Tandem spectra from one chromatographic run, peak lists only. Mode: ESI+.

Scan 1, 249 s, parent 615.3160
1) 202.080 , 15.5
2) 313.150 , 17.2
3) 325.154 , 19.0
4) 365.146 , 21.9
5) 366.151 , 34.5
6) 367.160 , 11.4
7) 490.233 , 36.0
8) 491.236 , 39.5
9) 492.245 , 27.0
10) 615.315 , 100.0

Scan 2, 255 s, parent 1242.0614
1) 159.087 , 5.5
2) 229.152 , 100.0
3) 230.154 , 16.9
4) 274.099 , 8.8
5) 387.152 , 14.3
6) 392.214 , 8.5
7) 573.232 , 6.5
8) 630.254 , 11.7
9) 1127.974 , 5.8
10) 1128.481 , 6.0

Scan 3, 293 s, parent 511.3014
1) 441.267 , 2.3
2) 450.780 , 1.9
3) 511.302 , 100.0

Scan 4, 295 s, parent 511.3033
1) 147.117 , 1.7
2) 363.181 , 1.7
3) 511.302 , 100.0

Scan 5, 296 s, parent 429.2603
1) 427.244 , 13.6
2) 429.261 , 100.0

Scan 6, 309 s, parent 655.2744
1) 84.078 , 2.6
2) 591.289 , 2.4
3) 613.259 , 2.9
4) 655.275 , 100.0

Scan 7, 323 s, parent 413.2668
1) 215.179 , 5.2
2) 413.263 , 100.0

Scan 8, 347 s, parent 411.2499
1) 411.249 , 100.0

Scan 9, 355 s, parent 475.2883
1) 148.122 , 3.0
2) 417.280 , 11.7
3) 418.289 , 4.9
4) 473.271 , 3.6
5) 475.288 , 100.0

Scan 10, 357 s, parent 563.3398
1) 505.332 , 11.7
2) 563.340 , 100.0

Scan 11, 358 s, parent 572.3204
1) 207.004 , 14.3
2) 238.252 , 100.0
3) 239.254 , 12.5
4) 243.022 , 12.1
5) 256.265 , 10.2
6) 257.264 , 9.4
7) 286.069 , 33.0
8) 336.225 , 9.3
9) 480.272 , 44.8
10) 481.277 , 11.1

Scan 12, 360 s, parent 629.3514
1) 111.006 , 1.5
2) 225.110 , 13.9
3) 226.113 , 1.5
4) 357.152 , 2.2
5) 427.230 , 29.3
6) 428.233 , 5.6
7) 559.273 , 1.8
8) 629.351 , 100.0

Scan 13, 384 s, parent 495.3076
1) 184.081 , 2.8
2) 492.804 , 3.7
3) 493.292 , 29.0
4) 495.307 , 100.0

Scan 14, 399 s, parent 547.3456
1) 489.340 , 11.6
2) 490.339 , 1.9
3) 491.344 , 0.6
4) 547.345 , 100.0

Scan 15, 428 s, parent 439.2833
1) 135.116 , 3.1
2) 439.281 , 100.0

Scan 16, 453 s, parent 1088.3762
1) 467.349 , 65.1
2) 468.355 , 27.6
3) 469.350 , 5.6
4) 644.011 , 100.0
5) 645.011 , 15.8

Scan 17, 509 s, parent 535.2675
1) 435.250 , 9.4
2) 436.275 , 5.1
3) 437.272 , 5.1
4) 447.222 , 7.1
5) 507.278 , 10.6
6) 535.269 , 100.0

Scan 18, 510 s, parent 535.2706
1) 223.062 , 6.6
2) 285.012 , 4.9
3) 435.261 , 12.5
4) 437.265 , 6.4
5) 447.222 , 5.7
6) 449.226 , 7.5
7) 507.277 , 9.0
8) 508.285 , 7.0
9) 509.291 , 12.0
10) 535.270 , 100.0

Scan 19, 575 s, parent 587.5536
1) 184.886 , 7.3
2) 558.021 , 5.5
3) 587.548 , 100.0

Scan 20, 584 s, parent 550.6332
1) 282.280 , 19.9
2) 295.267 , 5.4
3) 296.259 , 18.4
4) 298.351 , 4.3
5) 313.283 , 5.0
6) 494.004 , 5.8
7) 550.632 , 100.0

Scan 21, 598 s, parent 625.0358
1) 477.990 , 4.4
2) 540.006 , 12.1
3) 622.030 , 100.0
4) 623.033 , 18.5

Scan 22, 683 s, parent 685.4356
1) 64.975 , 0.9
2) 559.521 , 2.1
3) 685.436 , 100.0

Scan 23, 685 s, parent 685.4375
1) 559.521 , 2.2
2) 560.525 , 0.6
3) 685.437 , 100.0

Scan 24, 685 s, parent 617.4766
1) 393.976 , 4.8
2) 413.973 , 5.8
3) 415.970 , 5.6
4) 455.984 , 8.4
5) 475.988 , 5.4
6) 477.991 , 15.2
7) 540.007 , 23.6
8) 558.019 , 12.0
9) 559.516 , 100.0
10) 560.518 , 39.5

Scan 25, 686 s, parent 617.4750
1) 351.967 , 4.9
2) 393.969 , 6.0
3) 455.986 , 5.0
4) 475.994 , 6.5
5) 477.989 , 11.0
6) 540.005 , 28.5
7) 558.013 , 6.1
8) 559.517 , 100.0
9) 560.523 , 28.3
10) 561.530 , 5.6

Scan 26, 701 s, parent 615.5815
1) 158.964 , 5.9
2) 615.581 , 100.0

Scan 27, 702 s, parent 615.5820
1) 216.919 , 2.0
2) 615.580 , 100.0

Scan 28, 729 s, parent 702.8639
1) 90.977 , 4.9
2) 158.963 , 23.5
3) 226.951 , 100.0
4) 362.926 , 14.5
5) 430.911 , 8.1

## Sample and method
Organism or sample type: Mus musculus
Mass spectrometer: maXis
Extract: 50% methanol
Latitude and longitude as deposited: 34.15 N, 118.14 W
Material: cecal content
Treatment: control (no stimulation)
Genotype: ChAT-Cre
Method: C18 UHPLC maXis positive
Time: post-injection day 10
Study: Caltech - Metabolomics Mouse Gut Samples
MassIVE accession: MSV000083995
